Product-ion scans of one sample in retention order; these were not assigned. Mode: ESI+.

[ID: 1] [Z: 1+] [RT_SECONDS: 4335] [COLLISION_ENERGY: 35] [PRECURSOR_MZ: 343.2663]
               Mass  relative abundance
           307.2997                   3
           314.3250                   3
           325.2217                 100

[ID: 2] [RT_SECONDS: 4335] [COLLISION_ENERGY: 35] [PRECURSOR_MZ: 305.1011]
               Mass  relative abundance
           202.9835                 100
           212.2452                   9
           287.1120                   3

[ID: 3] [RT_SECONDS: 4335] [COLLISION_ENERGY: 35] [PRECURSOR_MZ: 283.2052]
               Mass  relative abundance
           135.0223                   8
           149.0395                   7
           157.0673                   7
           159.0643                  10
           165.0675                   7
           171.1571                   7
           173.1842                  14
           185.0444                   7
           191.1794                  13
           195.1785                   7
           199.0495                   8
           209.2257                  12
           213.1976                  14
           223.1620                  17
           225.2035                  12
           227.0693                   7
           237.0532                  30
           239.2122                   9
           241.1989                  13
           247.1825                  16
           255.1567                  25
           265.1611                 100

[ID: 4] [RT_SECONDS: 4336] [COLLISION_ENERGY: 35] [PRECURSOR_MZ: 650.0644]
               Mass  relative abundance
           271.2425                  38
           327.2919                  38
           328.3533                  24
           337.3077                  32
           345.8934                  24
           391.2653                  36
           433.4927                  27
           484.4948                  29
           499.0597                  49
           533.4339                  33
           557.3245                  46
           561.0735                  26
           591.4941                  35
           593.9185                  33
           605.1569                  29
           612.4644                  43
           616.4738                  35
           617.3282                  28
           631.5010                 100
           632.4280                  90
           640.7657                  46
           641.3693                  44

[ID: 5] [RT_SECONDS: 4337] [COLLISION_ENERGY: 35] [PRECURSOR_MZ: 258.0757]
               Mass  relative abundance
            85.9986                   6
           110.9770                   7
           124.1510                  10
           130.0165                   5
           131.0258                  16
           140.1747                   6
           141.0129                   8
           142.1611                   8
           142.9926                  12
           168.8800                   6
           197.0520                   5
           200.9295                  20
           212.1013                  10
           214.0723                   6
           216.0862                   6
           222.1002                   9
           223.0544                   5
           229.1195                   4
           230.1832                  32
           239.0742                  54
           240.1813                 100
           241.1715                  45

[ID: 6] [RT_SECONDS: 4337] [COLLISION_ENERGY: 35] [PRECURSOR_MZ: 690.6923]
               Mass  relative abundance
           237.1534                  17
           271.1107                  11
           285.7797                  28
           311.0151                  22
           323.3543                  11
           344.2363                  14
           377.0996                  15
           453.0865                  12
           475.7635                  11
           527.9022                  12
           541.2659                  11
           548.2700                  16
           556.8771                  20
           588.5791                  22
           629.6689                  27
           633.3942                  16
           644.2106                  46
           648.6915                  19
           654.6031                  21
           658.4316                  13
           660.3227                  15
           672.8118                 100

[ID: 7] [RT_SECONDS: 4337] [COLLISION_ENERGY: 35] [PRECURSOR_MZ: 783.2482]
               Mass  relative abundance
           255.0987                   2
           271.0345                   2
           282.9866                   2
           284.1125                   3
           403.2058                 100
           519.0784                   3
           565.2191                   5
           607.1185                   4
           651.2234                  38
           697.2006                   9
           764.9980                   4

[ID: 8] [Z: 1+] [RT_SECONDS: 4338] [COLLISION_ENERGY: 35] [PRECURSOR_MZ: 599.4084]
               Mass  relative abundance
           206.9791                   4
           209.1109                   5
           221.1567                  11
           223.1521                   3
           225.1561                   3
           237.0495                   4
           247.1247                   3
           277.1934                   3
           281.1467                   5
           287.3245                   3
           364.3495                   4
           365.2837                   3
           377.3351                   5
           391.2661                   6
           417.4141                   4
           441.3315                   5
           489.3703                   4
           493.2245                   3
           507.4229                 100
           525.4032                   4
           563.5203                   7
           581.4770                  50

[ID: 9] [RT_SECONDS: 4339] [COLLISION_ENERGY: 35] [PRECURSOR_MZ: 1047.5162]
               Mass  relative abundance
           311.0835                  36
           335.2217                  15
           389.0239                   5
           447.3973                   4
           489.4651                  13
           539.6931                   4
           557.2782                  25
           693.4154                   3
           719.5497                   7
           737.1885                  14
           755.0854                  26
           805.3458                   4
           849.5540                  20
           867.3540                  47
           881.5841                   4
           885.2949                 100
           899.4432                   7
           917.4528                  23
           967.6223                   8
           971.4655                   6
          1011.5853                  12
          1029.3835                  52

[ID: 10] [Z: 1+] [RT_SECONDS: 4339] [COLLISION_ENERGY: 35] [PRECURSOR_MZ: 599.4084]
               Mass  relative abundance
           195.1086                   7
           210.2244                   5
           221.1906                  13
           222.1459                  13
           233.1668                   5
           235.2356                   5
           259.1585                   5
           261.1670                   6
           299.2280                   5
           342.2682                   8
           365.0994                  12
           378.3082                   5
           429.3192                   6
           438.3324                   4
           442.2211                  10
           489.6531                   7
           490.4940                  10
           494.2726                   7
           507.5937                  55
           508.3520                 100
           564.3707                  18
           582.4286                  87

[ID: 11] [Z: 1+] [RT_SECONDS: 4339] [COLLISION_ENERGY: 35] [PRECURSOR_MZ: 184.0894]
               Mass  relative abundance
            97.0645                   4
           100.0453                   5
           101.9734                   2
           106.0624                   5
           111.0778                   7
           111.9567                  12
           115.0860                   5
           123.9792                  13
           127.9076                   5
           129.9646                   3
           136.9008                   2
           137.9756                   7
           140.0504                  17
           142.1292                   5
           142.9424                  25
           148.0658                  43
           149.1378                   4
           153.9544                   8
           154.9946                   3
           156.1333                  10
           165.9289                 100
           169.0814                   6

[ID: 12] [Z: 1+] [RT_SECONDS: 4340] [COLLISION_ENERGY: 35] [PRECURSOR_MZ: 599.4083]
               Mass  relative abundance
           183.0249                   2
           197.0710                   3
           207.2019                   2
           209.1594                   4
           221.1376                  15
           237.1806                   2
           247.2384                   3
           281.2728                   7
           364.2994                   4
           373.3981                   2
           377.2394                   6
           383.4268                   3
           391.2194                   4
           401.3312                   3
           417.1926                   2
           441.3007                   6
           489.2890                   3
           493.3121                   5
           507.4442                 100
           545.3099                   3
           563.3519                   5
           581.4235                  39

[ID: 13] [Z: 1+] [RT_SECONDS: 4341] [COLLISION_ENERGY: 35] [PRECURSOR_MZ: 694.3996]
               Mass  relative abundance
           317.0494                  18
           401.2554                  32
           429.2936                  28
           450.8598                  21
           454.3583                  21
           462.4058                  22
           476.3243                  18
           481.9372                  66
           488.5681                  48
           490.4872                  21
           497.2006                  67
           511.7576                  25
           514.6796                  34
           612.6646                  25
           620.1909                  20
           652.9650                  21
           659.3989                  45
           662.8398                  33
           665.6909                  26
           675.5325                  23
           676.2794                 100
           677.1031                  45

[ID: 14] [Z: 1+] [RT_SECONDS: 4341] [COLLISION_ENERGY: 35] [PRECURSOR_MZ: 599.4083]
               Mass  relative abundance
           196.9611                   3
           207.2168                   4
           209.1424                   5
           221.1292                  14
           222.2345                   7
           224.2540                   3
           249.1565                   5
           281.2907                   5
           282.2944                   4
           377.2003                   3
           378.4478                   4
           392.4567                   4
           424.2932                   5
           441.2862                   6
           442.4351                   6
           490.2415                   4
           507.3901                  29
           508.3884                 100
           526.4055                   4
           564.4419                  12
           581.8577                   8
           582.5321                  55

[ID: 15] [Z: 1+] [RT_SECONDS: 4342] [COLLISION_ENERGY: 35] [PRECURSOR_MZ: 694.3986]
               Mass  relative abundance
           271.0787                  16
           319.1573                  16
           351.8895                  16
           353.3881                  17
           390.1838                  16
           403.1466                  29
           411.3672                  30
           446.4529                  16
           454.3051                  80
           481.5292                  26
           497.4897                  20
           514.3486                  36
           520.3582                  28
           527.0656                  16
           555.4089                  18
           566.4919                  15
           573.9189                  27
           626.1040                  24
           631.3723                  16
           641.1134                  15
           644.2936                  35
           675.9608                 100

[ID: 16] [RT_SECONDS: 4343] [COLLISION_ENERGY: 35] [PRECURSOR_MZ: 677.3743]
               Mass  relative abundance
           225.2455                  14
           263.1355                  21
           300.9957                  19
           325.3193                  16
           339.0860                  20
           354.8642                  22
           429.2880                  16
           435.4160                  17
           472.9884                  48
           515.4604                  19
           517.1594                  40
           537.1292                  38
           587.7564                  45
           591.8459                  29
           603.3860                  34
           605.1307                  17
           609.4877                  42
           627.3226                  18
           645.3122                  41
           651.2828                  19
           658.6163                  16
           659.5836                 100

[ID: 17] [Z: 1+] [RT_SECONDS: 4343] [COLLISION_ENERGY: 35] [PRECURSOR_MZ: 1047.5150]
               Mass  relative abundance
           311.1779                  30
           455.1994                   7
           465.4830                   3
           489.4512                   5
           539.4225                   6
           557.2431                   3
           575.2745                   5
           693.4780                   7
           717.7549                   5
           737.2188                   7
           755.3147                  19
           799.4460                   3
           849.4088                   8
           867.2986                  29
           884.6479                   7
           885.3676                 100
           899.3374                  10
           917.2524                  22
           971.3259                  10
           993.3434                   6
          1011.4635                   7
          1029.2697                  43

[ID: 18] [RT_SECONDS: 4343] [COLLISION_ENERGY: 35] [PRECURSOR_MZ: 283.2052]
               Mass  relative abundance
           135.1383                   6
           137.1386                   5
           149.0655                   7
           157.0128                   6
           158.9637                   8
           163.0421                   5
           173.1015                  10
           176.9828                   5
           185.1554                   5
           195.1247                   8
           199.1402                   8
           200.8864                   5
           209.1190                  19
           213.1198                   6
           223.0702                  16
           225.2705                  15
           227.0550                  15
           237.0331                  42
           241.2161                  13
           247.1812                  15
           255.1441                  34
           265.1783                 100

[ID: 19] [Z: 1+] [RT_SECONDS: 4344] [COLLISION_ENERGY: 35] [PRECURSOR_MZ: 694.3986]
               Mass  relative abundance
           315.2288                  52
           368.1808                  35
           379.4651                  59
           391.0768                  37
           423.1083                  46
           425.1081                  30
           449.2960                  26
           455.5247                  26
           485.0745                  34
           498.5186                  33
           501.4794                  45
           510.4324                  33
           523.6567                  61
           535.1599                  28
           597.3685                  72
           607.3068                  35
           621.4988                  25
           635.2963                  52
           644.1025                  30
           659.6178                  29
           663.0050                  25
           677.0134                 100

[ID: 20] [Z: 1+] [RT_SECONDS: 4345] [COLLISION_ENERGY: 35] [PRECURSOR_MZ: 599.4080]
               Mass  relative abundance
           204.1763                   5
           210.0580                   5
           221.1995                   6
           222.1603                   9
           223.0880                   8
           265.3231                   5
           325.2679                   4
           365.2727                   4
           366.1678                   6
           373.2551                   5
           378.3442                   6
           379.4229                   8
           381.2813                   6
           392.3428                   4
           402.9919                   6
           419.3776                   7
           443.3563                   5
           508.3672                  41
           509.4842                 100
           541.5733                   5
           565.2702                   7
           583.4327                  80

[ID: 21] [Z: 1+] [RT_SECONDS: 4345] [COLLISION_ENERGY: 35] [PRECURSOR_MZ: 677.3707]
               Mass  relative abundance
           253.1917                  14
           291.3132                  18
           325.3648                  13
           339.2914                   6
           356.9866                   8
           399.2805                  13
           401.2255                   9
           445.5272                  16
           463.1111                  22
           487.2357                  22
           492.7943                   8
           501.1978                   9
           505.1894                  21
           519.5145                   6
           523.3163                   8
           574.8085                  13
           592.0596                   9
           599.1177                   6
           617.2072                  24
           641.4880                  11
           658.8257                 100
           659.6367                  26

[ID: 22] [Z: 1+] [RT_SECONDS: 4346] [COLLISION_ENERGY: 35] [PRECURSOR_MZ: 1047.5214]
               Mass  relative abundance
           311.2326                  19
           466.3954                   8
           473.3348                  12
           484.6942                   9
           489.3117                  15
           490.5096                   8
           557.7972                   8
           558.5330                  12
           670.5117                   8
           720.3516                  17
           756.0819                  29
           756.7622                   8
           799.2219                  10
           810.4507                   9
           850.4061                  16
           868.6205                  13
           885.7999                  27
           886.4298                 100
           917.6139                  11
           918.4917                  35
           972.4847                  21
          1030.3472                  63

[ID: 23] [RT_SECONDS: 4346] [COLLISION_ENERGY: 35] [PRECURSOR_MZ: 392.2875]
               Mass  relative abundance
           148.9997                 100
           149.9876                  91
           152.8560                  10
           156.9266                  12
           167.1765                  32
           168.0698                  10
           191.0818                  41
           231.1682                   8
           248.8792                  12
           261.9859                  10
           276.3233                   9
           278.7533                   8
           279.7591                  27
           285.1058                   8
           321.1774                   8
           343.2512                   7
           346.2667                  25
           348.2940                   7
           357.3634                  10
           365.2577                  14
           375.4583                  15
           382.8201                   8

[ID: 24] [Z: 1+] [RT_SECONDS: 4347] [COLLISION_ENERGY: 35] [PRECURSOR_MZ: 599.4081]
               Mass  relative abundance
           204.0645                   5
           207.0030                   7
           210.1991                   5
           221.1003                   9
           222.0782                  10
           233.2677                   7
           236.2918                   6
           281.9000                   6
           360.3502                   5
           366.1771                   5
           378.3581                   6
           392.3111                   6
           416.3679                   5
           417.2847                   6
           442.3046                   6
           443.3884                   6
           491.2640                   5
           508.3953                  50
           509.3737                 100
           545.3195                   6
           565.4799                  12
           583.4276                  71

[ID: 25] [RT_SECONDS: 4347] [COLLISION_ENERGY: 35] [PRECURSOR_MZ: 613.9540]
               Mass  relative abundance
           267.0442                  21
           302.9589                  20
           308.0746                  26
           311.1732                  47
           337.1595                  66
           355.3844                  19
           364.2700                  18
           399.2367                  39
           441.2435                  34
           456.1577                  23
           485.3098                  25
           493.3458                  54
           525.3699                  47
           539.2927                  78
           544.3401                  23
           553.2599                  25
           555.3979                  32
           570.4147                  22
           583.4114                  33
           595.3010                  80
           596.4016                 100
           603.3089                  27

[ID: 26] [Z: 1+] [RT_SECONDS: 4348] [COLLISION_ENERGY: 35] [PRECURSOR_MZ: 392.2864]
               Mass  relative abundance
           123.0462                   7
           148.9810                 100
           150.0972                  38
           155.0127                   5
           167.0410                  28
           167.9852                  13
           191.0180                  22
           231.1928                   7
           243.2110                   7
           260.7436                   4
           279.7469                  43
           283.6937                   6
           290.9717                   5
           308.3721                   5
           321.2881                   7
           325.2208                   6
           343.1573                   5
           356.2948                   9
           356.9843                   5
           365.2047                  10
           374.2618                  52
           375.0498                   8

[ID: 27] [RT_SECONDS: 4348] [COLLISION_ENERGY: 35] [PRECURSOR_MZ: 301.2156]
               Mass  relative abundance
           120.9000                   3
           149.0576                   3
           173.1321                   5
           175.0520                  25
           177.1601                   3
           185.2081                   3
           213.0851                   5
           215.2022                   3
           223.1787                   3
           227.0690                   6
           233.1175                   3
           241.1163                   4
           255.1898                   9
           259.1767                   5
           265.2663                  13
           269.3004                   9
           271.1420                   3
           273.0554                   6
           283.1505                  87
           284.1686                   3
           286.0209                 100
           287.1357                  17

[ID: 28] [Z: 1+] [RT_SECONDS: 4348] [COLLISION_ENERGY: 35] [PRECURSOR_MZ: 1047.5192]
               Mass  relative abundance
           311.0952                  25
           361.1730                   6
           474.1658                   5
           489.3718                  15
           552.0643                   7
           557.5916                   7
           558.4127                   8
           706.0502                   9
           719.6812                   6
           720.3463                  16
           738.4638                   6
           756.0969                  21
           757.0523                   8
           792.2400                   7
           849.6949                   6
           850.7136                  10
           867.3246                   6
           868.4365                  53
           882.3702                   6
           886.4840                 100
           918.4512                  14
          1030.4421                  93

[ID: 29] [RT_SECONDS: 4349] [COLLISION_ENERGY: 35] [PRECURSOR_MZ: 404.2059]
               Mass  relative abundance
           135.0914                  10
           191.0129                  15
           227.2627                  11
           237.9321                  12
           245.1692                   8
           255.1601                   8
           260.8484                   9
           263.0521                  13
           276.1834                   7
           278.9584                   8
           324.2228                   7
           330.4096                  10
           341.2560                  29
           351.1324                   9
           354.9705                  28
           359.3128                  34
           369.0602                  17
           372.7595                   8
           375.3377                   7
           385.4068                  26
           387.2007                 100
           395.2483                  15

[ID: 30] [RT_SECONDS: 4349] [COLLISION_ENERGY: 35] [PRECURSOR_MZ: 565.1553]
               Mass  relative abundance
           271.1498                 100
           401.2067                   5
           403.0745                   2
           433.0461                  49
           528.7043                   2
           546.5260                   3
           547.3574                   6

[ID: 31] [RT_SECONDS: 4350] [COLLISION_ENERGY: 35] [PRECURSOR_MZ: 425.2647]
               Mass  relative abundance
           179.1138                   5
           191.8978                  10
           197.1031                   5
           209.1716                   8
           251.2694                   7
           251.9689                   5
           253.2167                  16
           267.2448                  12
           291.0439                   9
           293.2859                  11
           295.2205                  19
           307.2880                   7
           321.2273                   6
           325.1597                  14
           337.3432                  21
           347.2283                  10
           351.1309                  13
           362.9377                   8
           365.2902                  37
           367.1620                  15
           396.4181                   8
           407.1062                 100

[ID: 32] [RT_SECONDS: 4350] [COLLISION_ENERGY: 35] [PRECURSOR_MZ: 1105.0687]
               Mass  relative abundance
           307.2957                  35
           468.3585                  24
           519.6163                  14
           603.1145                  12
           638.2635                  17
           662.5043                  12
           695.4224                  47
           812.8541                  39
           853.4923                  17
           938.1160                  49
           941.5619                 100
           942.4028                  84
           956.2131                  18
           974.2090                  22
          1040.2427                  14
          1050.3180                  17
          1061.3706                  30

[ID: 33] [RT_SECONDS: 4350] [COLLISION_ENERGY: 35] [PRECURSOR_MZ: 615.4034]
               Mass  relative abundance
           194.9656                  23
           207.1754                  14
           221.0935                  22
           285.1840                  15
           289.2601                  15
           301.0928                  12
           303.0628                  15
           313.3186                  11
           352.7317                  12
           383.3986                  12
           399.2579                  20
           407.4110                  20
           441.2975                  26
           451.1265                  12
           481.1221                  18
           523.3321                  52
           533.4081                  28
           553.4930                  13
           557.6671                  12
           568.8740                  12
           583.3052                  12
           597.4554                 100

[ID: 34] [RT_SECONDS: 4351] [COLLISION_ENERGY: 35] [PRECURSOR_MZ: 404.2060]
               Mass  relative abundance
           153.0640                   4
           185.2167                   3
           235.2738                   6
           245.0880                   5
           271.2147                   4
           278.3165                   4
           313.8602                   8
           324.2416                   4
           336.9284                   3
           340.1275                   3
           341.2040                  34
           345.0562                   3
           355.0366                   5
           358.4261                   4
           368.2329                   6
           369.0477                   5
           375.1211                   3
           381.0748                   7
           385.4643                  10
           386.4448                  16
           387.0603                 100
           395.2406                   4

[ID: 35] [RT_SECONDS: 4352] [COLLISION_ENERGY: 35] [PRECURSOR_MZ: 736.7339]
               Mass  relative abundance
           271.0969                  60
           272.0534                  14
           363.3449                  14
           428.6735                  11
           462.1785                   9
           465.3298                  14
           470.3168                   9
           484.3843                  12
           493.2851                  20
           513.3968                  15
           519.2695                  14
           567.2629                 100
           571.1104                   8
           605.2774                  15
           606.3156                  10
           644.1553                  14
           665.1585                  14
           669.1955                   8
           674.5760                  18
           700.8955                   9
           718.6301                  43
           719.5814                  14

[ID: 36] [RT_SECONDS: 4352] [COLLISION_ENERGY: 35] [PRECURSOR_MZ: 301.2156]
               Mass  relative abundance
           171.1011                   3
           172.9936                   3
           175.1498                  16
           185.0899                   2
           213.1335                   4
           217.1344                   3
           225.1365                   4
           232.9870                   3
           241.2295                   6
           243.3068                   3
           255.1265                   9
           257.0065                   4
           265.1830                  15
           269.2991                  12
           273.2176                  12
           283.1618                  67
           284.2112                   2
           286.0856                 100
           287.1236                  12

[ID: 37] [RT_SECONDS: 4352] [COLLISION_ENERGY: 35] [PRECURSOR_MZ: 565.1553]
               Mass  relative abundance
           271.0567                 100
           401.3390                   4
           402.8854                   2
           433.1503                  44
           435.2193                   2
           505.2751                   2
           506.7410                   2
           546.3877                   4
           547.3216                   4

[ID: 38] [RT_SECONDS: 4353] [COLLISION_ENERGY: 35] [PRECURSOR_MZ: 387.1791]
               Mass  relative abundance
           119.0100                  42
           127.0719                  52
           136.9548                  19
           145.0475                  20
           203.1782                  17
           207.1727                  10
           215.0137                   9
           233.0424                  32
           244.8878                  17
           255.1291                  34
           263.0913                  54
           265.1956                  32
           266.8866                  14
           269.2436                  10
           281.0457                 100
           331.0914                  19
           340.4042                  92
           341.3790                  23
           350.9732                   9
           357.1387                   9
           359.2049                  21
           369.2563                  70

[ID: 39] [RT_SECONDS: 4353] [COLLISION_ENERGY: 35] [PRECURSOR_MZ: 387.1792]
               Mass  relative abundance
           118.9609                  61
           126.9846                  38
           145.0331                  17
           157.0383                  10
           205.0846                  10
           223.0688                  28
           233.1391                  19
           245.0696                  16
           255.0835                  19
           262.9637                  58
           265.0631                  33
           281.0540                 100
           310.1476                  10
           314.3604                  32
           317.2231                  15
           338.2251                   9
           341.3005                  29
           351.2928                  20
           358.7580                  13
           368.4392                  33
           369.2213                  88
           370.1141                  12

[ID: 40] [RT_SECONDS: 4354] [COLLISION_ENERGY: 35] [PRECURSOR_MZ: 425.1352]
               Mass  relative abundance
           213.0325                  10
           218.9646                   8
           221.1502                   9
           235.1816                  23
           279.2053                  11
           281.2227                  16
           291.2501                  28
           311.1803                   8
           312.2595                   9
           323.2222                  13
           337.2242                  21
           351.3441                  14
           355.3306                  16
           365.1746                 100
           367.1629                  25
           379.2491                  32
           390.4138                   8
           396.6872                  17
           400.0194                  11
           406.2680                  49
           407.1983                  89
           416.3697                   9

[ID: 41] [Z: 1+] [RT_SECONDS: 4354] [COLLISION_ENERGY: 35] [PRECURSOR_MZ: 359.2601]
               Mass  relative abundance
           106.0284                   6
           229.1581                   3
           251.0713                   2
           296.2125                   3
           299.0820                   5
           301.3512                   3
           313.1948                   3
           314.2961                   6
           323.2036                   2
           341.3749                 100

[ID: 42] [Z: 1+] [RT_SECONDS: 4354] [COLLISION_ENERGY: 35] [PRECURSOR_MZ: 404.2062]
               Mass  relative abundance
           124.8366                   4
           137.0295                   5
           155.1405                   7
           193.1543                   6
           235.1637                   5
           259.2777                   6
           262.9732                   6
           274.2370                   5
           339.1170                   5
           341.2701                   7
           345.2604                  12
           347.3602                   7
           355.0352                   6
           360.9283                  13
           362.2949                   6
           371.2762                   5
           374.7467                   7
           382.3160                   5
           385.2963                   5
           387.0594                  78
           388.0371                 100
           396.4655                   7

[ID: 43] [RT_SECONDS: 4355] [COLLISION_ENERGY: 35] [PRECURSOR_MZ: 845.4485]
               Mass  relative abundance
           651.3437                  36
           683.4022                  10
           813.2951                 100

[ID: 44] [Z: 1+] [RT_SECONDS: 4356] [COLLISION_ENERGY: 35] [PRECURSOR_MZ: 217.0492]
               Mass  relative abundance
           173.1381                  13
           189.1062                   3
           201.9912                 100

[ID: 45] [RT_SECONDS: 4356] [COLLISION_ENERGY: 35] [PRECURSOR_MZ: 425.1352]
               Mass  relative abundance
           130.8643                  11
           205.2258                  14
           226.1408                  11
           239.1761                   9
           253.2841                  10
           282.1677                   9
           291.1157                  16
           295.1683                   9
           308.8323                  12
           319.2578                  11
           329.1223                  11
           336.2163                  19
           337.3629                   9
           351.1407                   9
           357.1941                  10
           361.1197                   9
           363.2997                  18
           365.0510                  33
           367.4263                   9
           379.1963                  10
           406.4300                  43
           407.3427                 100

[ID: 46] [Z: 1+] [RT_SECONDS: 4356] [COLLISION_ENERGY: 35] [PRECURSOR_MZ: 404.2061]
               Mass  relative abundance
           136.8487                   3
           235.1044                   2
           273.1518                   5
           283.1436                   2
           297.3129                   3
           317.2654                   2
           341.1901                   3
           345.6680                   3
           347.0077                   3
           348.2275                   2
           356.2133                   5
           359.0749                   4
           361.2282                   6
           369.4379                   3
           373.2401                   3
           387.0970                  42
           388.0917                 100
           395.7607                   3

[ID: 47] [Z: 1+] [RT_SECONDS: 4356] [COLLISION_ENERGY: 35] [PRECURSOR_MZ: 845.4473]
               Mass  relative abundance
           633.4545                   2
           651.3162                  30
           683.4079                   5
           813.2860                 100

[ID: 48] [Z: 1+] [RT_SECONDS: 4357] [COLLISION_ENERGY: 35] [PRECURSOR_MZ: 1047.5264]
               Mass  relative abundance
           311.0319                  19
           335.2455                   4
           351.3227                   3
           489.2204                   7
           539.6018                   3
           557.6202                   3
           576.7924                   2
           651.5971                   3
           719.7111                   4
           737.4312                   6
           755.2511                  11
           809.4397                   5
           831.4108                   4
           839.3966                   4
           855.4043                   4
           867.3752                  10
           885.2849                 100
           917.2673                  15
           971.5308                   3
          1011.3687                   5
          1029.2412                  18
          1029.9521                   3

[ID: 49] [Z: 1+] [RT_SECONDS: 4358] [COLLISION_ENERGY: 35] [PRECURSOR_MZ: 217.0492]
               Mass  relative abundance
           173.0563                  14
           189.0779                   3
           202.0030                 100

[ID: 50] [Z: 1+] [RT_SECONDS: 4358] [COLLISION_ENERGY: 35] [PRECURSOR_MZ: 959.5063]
               Mass  relative abundance
           675.5035                   6
           707.4299                  12
           779.4514                  10
           796.6871                  12
           797.3442                 100
           821.2768                   3
           905.4322                   6
           923.4391                   6
           941.4175                   2

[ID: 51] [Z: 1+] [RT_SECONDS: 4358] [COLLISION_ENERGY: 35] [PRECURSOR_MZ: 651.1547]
               Mass  relative abundance
           271.0841                 100
           272.1565                  97
           403.2891                   3
           404.1617                   3
           433.0815                   4
           434.0587                   8
           476.1351                   5
           501.2666                   3
           519.1944                  27
           520.1597                  96
           566.2470                  10
           608.3726                   3
           633.1333                   4
           634.3142                   5

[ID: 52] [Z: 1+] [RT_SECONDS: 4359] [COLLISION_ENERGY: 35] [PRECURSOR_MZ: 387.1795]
               Mass  relative abundance
           119.1083                  12
           126.8853                  45
           127.8323                  21
           137.1192                  13
           138.0193                  11
           144.9661                  23
           245.0939                  22
           245.9560                  26
           263.0254                  52
           264.0378                  41
           266.1838                  25
           281.0511                  80
           282.1590                  99
           296.1832                   9
           339.1252                  34
           341.3415                  29
           353.1842                  12
           359.9077                  18
           369.4143                  35
           370.2415                  57
           371.2207                 100
           379.3698                  14

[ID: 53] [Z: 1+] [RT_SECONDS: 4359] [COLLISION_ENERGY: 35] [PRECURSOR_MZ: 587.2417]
               Mass  relative abundance
           253.1624                   8
           285.0367                   7
           345.1271                 100
           346.2257                   4
           418.2185                   4
           420.3600                   3
           527.3300                   4
           543.2541                   3
           559.3951                   6
           569.2192                  37
           572.2382                  10
           573.2713                   2

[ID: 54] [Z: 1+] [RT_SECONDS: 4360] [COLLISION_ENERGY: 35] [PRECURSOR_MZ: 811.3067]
               Mass  relative abundance
           311.3004                  17
           355.3235                  29
           389.1866                 100
           411.0245                  26
           425.3730                  33
           427.4736                  31
           464.0735                  30
           482.6514                  82
           521.3057                  43
           525.3079                  31
           586.3848                  18
           593.3287                  53
           627.2894                  26
           635.2065                  26
           659.2447                  16
           677.0018                  24
           724.9446                  24
           740.2891                  32
           765.8312                  17
           774.8461                  17
           783.0903                  68
           793.2631                  37

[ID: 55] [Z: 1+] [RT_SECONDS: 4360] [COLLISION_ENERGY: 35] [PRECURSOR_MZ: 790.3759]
               Mass  relative abundance
           246.8207                  28
           270.9782                  23
           313.1188                  27
           335.6963                  39
           386.8447                  65
           409.4952                  52
           448.3254                  51
           476.1657                  53
           489.2233                  25
           500.2747                  25
           511.6053                  53
           552.0739                  25
           555.9820                  35
           593.5220                  23
           610.2381                  71
           620.7875                  55
           626.4019                  54
           675.7122                  29
           732.2966                  50
           733.0433                  42
           754.2607                  49
           772.4087                 100

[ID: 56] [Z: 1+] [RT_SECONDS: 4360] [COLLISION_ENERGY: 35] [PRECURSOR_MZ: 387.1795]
               Mass  relative abundance
           118.9019                  38
           119.8795                  20
           127.0192                  93
           128.0020                  18
           136.9731                  22
           203.1286                  12
           233.1267                  19
           234.0833                  19
           245.9993                  23
           262.9678                  20
           264.0168                 100
           265.3214                  18
           266.2404                  58
           281.0820                  64
           282.1402                  92
           341.3572                  22
           353.0809                  18
           369.4093                  13
           370.2792                  84
           371.1638                  63
           378.6833                  12
           379.4456                  32

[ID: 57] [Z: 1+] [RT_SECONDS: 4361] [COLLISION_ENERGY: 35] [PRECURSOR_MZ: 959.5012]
               Mass  relative abundance
           675.4277                   7
           689.5136                   2
           707.3671                  12
           779.3516                   6
           797.3098                 100
           821.4290                   4
           905.4100                   5
           923.4756                   5

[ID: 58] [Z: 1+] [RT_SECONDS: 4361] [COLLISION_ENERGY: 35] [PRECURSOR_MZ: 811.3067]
               Mass  relative abundance
           267.2389                  41
           332.9945                  76
           522.3090                  49
           531.4003                  71
           600.2432                 100
           650.5986                  30
           669.6205                  38
           731.0288                  91
           754.4661                  42
           765.4993                  31
           794.4081                  22

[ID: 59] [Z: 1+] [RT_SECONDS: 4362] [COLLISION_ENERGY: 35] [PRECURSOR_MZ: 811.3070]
               Mass  relative abundance
           396.3262                  14
           419.3044                  10
           433.3767                  18
           465.2266                  28
           485.4679                  10
           525.3214                  36
           527.5934                  18
           539.2291                  55
           541.1904                  13
           569.2783                  15
           606.4318                  54
           647.2357                  78
           649.5392                  17
           669.1611                  37
           738.6575                  20
           753.2126                  37
           767.2839                  20
           768.0966                  16
           776.9828                  34
           784.1356                  15
           793.0434                 100
           793.9130                  11

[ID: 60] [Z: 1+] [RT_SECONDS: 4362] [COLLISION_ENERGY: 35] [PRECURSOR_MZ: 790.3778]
               Mass  relative abundance
           375.1306                  28
           429.4293                  32
           525.3370                  24
           529.2856                  53
           561.2571                  27
           574.7088                  21
           586.1528                  58
           591.3643                  21
           617.1648                  20
           628.5344                  24
           640.5067                  47
           642.0123                  33
           646.1574                  26
           658.1044                  37
           659.5366                  77
           702.0627                  31
           731.3829                  21
           747.4453                  36
           754.7110                  39
           759.3058                 100
           771.4816                  48
           772.3448                  51

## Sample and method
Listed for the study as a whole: Petroselinum crispum, blank sample
Instrument: LTQ-FT (Thermo Fisher Scientific)
Sample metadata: tissue: shoot; treatment: greenhouse grown, 15N labeled; organism: Petroselinum crispum; cultivar: Paramount
Study: LC-MS analysis of parsley
